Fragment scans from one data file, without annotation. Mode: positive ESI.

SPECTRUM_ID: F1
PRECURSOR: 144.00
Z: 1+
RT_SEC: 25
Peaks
117.011|100%
126.984|15%
128.073|3%
$$$$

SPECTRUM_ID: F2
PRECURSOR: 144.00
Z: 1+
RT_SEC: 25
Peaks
117.015|100%
127.059|15%
128.077|3%
$$$$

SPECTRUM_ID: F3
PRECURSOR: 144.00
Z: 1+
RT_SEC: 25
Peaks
117.013|86%
127.056|13%
128.070|2%
144.002|100%
$$$$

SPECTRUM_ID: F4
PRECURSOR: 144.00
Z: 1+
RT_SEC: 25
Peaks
117.018|100%
126.996|15%
128.066|3%
$$$$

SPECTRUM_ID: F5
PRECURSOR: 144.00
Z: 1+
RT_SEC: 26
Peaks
117.018|100%
126.997|15%
128.066|3%
$$$$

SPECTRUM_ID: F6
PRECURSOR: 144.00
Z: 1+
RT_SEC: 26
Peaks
117.011|90%
126.998|13%
128.066|2%
144.000|100%
$$$$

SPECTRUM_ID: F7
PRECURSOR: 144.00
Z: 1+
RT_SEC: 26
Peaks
117.011|90%
126.998|13%
128.066|2%
144.000|100%
$$$$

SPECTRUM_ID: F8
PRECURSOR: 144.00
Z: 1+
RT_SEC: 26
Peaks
117.011|88%
126.994|13%
128.066|2%
144.002|100%
$$$$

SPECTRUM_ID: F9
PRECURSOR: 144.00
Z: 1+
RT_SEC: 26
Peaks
117.012|88%
126.987|13%
128.067|2%
144.001|100%
$$$$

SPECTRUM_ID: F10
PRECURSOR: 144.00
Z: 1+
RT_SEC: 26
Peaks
117.012|100%
127.075|16%
128.087|2%
$$$$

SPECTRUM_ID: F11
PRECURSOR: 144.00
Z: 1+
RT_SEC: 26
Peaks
117.014|93%
126.995|15%
128.070|3%
144.003|100%
$$$$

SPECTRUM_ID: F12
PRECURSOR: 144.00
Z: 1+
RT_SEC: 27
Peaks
117.011|93%
126.993|16%
128.079|3%
144.003|100%
$$$$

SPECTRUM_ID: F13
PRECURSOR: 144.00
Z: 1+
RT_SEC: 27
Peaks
117.011|100%
126.993|17%
128.079|3%
$$$$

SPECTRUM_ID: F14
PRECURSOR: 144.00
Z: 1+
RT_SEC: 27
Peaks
117.010|100%
126.991|17%
128.077|3%
$$$$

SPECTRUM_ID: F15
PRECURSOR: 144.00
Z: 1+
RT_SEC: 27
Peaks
117.011|91%
126.995|15%
128.078|2%
144.000|100%
$$$$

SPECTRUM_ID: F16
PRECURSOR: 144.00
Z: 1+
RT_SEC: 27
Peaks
117.009|91%
126.991|15%
128.079|2%
144.000|100%
$$$$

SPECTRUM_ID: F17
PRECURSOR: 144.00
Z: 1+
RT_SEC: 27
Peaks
117.010|91%
126.986|15%
128.080|3%
144.000|100%
$$$$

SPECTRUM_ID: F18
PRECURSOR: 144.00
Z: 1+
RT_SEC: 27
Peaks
117.012|90%
126.985|14%
128.059|3%
144.000|100%
$$$$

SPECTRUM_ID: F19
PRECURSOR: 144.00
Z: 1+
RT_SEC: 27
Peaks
117.014|91%
127.057|15%
128.059|3%
144.002|100%
$$$$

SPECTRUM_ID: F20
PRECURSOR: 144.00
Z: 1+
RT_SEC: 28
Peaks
117.012|88%
127.052|14%
128.057|3%
143.998|100%
$$$$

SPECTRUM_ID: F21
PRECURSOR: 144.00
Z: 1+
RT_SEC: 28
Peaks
117.011|88%
127.050|13%
128.061|3%
143.997|100%
$$$$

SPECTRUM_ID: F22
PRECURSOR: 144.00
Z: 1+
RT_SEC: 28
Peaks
117.011|88%
127.050|13%
128.060|3%
143.997|100%
$$$$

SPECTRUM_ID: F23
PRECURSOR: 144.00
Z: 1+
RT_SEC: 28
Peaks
117.011|88%
127.050|13%
128.060|3%
143.997|100%
$$$$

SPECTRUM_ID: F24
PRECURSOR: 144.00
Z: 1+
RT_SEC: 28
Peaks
117.018|100%
126.999|16%
128.072|3%
$$$$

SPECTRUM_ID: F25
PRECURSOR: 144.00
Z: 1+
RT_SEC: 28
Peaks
117.019|100%
126.991|15%
128.092|3%
$$$$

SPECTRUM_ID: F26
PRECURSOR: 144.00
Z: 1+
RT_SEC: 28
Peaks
117.019|100%
126.992|15%
128.092|3%
$$$$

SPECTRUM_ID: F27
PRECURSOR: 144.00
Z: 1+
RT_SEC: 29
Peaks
117.016|99%
126.991|15%
128.095|3%
143.997|100%
$$$$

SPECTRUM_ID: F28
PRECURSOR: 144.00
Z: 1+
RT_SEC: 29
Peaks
117.013|100%
126.989|15%
128.095|3%
$$$$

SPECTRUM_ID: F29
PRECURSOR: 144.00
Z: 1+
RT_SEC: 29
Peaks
117.013|100%
126.989|15%
128.095|3%
$$$$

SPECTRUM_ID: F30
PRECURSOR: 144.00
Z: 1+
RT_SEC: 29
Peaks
117.018|100%
126.992|14%
128.094|2%
$$$$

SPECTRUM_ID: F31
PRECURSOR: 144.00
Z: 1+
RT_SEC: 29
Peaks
117.020|92%
126.991|13%
128.088|2%
143.999|100%
$$$$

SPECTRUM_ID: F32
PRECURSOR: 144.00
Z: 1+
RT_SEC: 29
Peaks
117.020|92%
126.992|13%
128.088|2%
143.999|100%
$$$$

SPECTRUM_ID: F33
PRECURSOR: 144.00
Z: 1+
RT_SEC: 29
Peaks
117.020|92%
126.992|13%
128.088|2%
143.999|100%
$$$$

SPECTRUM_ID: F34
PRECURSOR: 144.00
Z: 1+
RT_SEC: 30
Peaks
117.020|92%
126.991|13%
128.088|2%
143.997|100%
$$$$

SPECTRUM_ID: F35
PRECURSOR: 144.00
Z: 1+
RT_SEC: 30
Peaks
117.016|100%
126.984|13%
128.070|2%
$$$$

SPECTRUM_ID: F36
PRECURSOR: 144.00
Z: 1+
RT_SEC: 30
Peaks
117.016|100%
126.991|14%
128.070|2%
$$$$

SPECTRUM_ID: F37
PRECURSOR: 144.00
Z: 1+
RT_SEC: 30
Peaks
117.018|100%
126.991|14%
128.067|2%
$$$$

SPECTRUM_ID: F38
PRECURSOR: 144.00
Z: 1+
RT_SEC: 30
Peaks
117.019|100%
126.982|15%
128.069|2%
$$$$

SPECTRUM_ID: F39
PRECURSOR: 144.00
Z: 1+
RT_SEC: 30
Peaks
117.014|100%
126.984|14%
128.079|2%
$$$$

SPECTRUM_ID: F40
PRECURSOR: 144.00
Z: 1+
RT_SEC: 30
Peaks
117.009|97%
126.975|12%
143.996|100%
$$$$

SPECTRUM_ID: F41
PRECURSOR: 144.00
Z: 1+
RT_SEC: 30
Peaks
117.008|97%
126.992|13%
144.001|100%
$$$$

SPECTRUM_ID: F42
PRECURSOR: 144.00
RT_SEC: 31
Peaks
117.012|100%
126.988|12%
144.002|100%
$$$$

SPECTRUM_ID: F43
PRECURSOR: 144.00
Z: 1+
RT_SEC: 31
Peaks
117.010|99%
126.987|12%
144.001|100%
$$$$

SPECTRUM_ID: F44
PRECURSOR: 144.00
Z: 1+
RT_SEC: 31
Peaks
117.006|100%
126.991|13%
$$$$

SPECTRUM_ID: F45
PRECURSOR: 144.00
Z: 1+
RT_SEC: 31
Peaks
117.006|100%
126.991|13%
$$$$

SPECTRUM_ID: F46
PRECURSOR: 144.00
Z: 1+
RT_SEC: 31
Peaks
117.007|100%
126.989|12%
$$$$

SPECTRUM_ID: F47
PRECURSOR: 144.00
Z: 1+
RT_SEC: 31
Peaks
117.013|100%
126.983|12%
$$$$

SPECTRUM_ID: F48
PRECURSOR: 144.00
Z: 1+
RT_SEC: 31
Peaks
117.014|100%
126.977|12%
$$$$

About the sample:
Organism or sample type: Xenorhabdus nematophila
Instrument: LTQ Velos
Sample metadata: method: LTQ Velos LC-MS/MS
Data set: desferrioxamine Xenorhabdus
Accession: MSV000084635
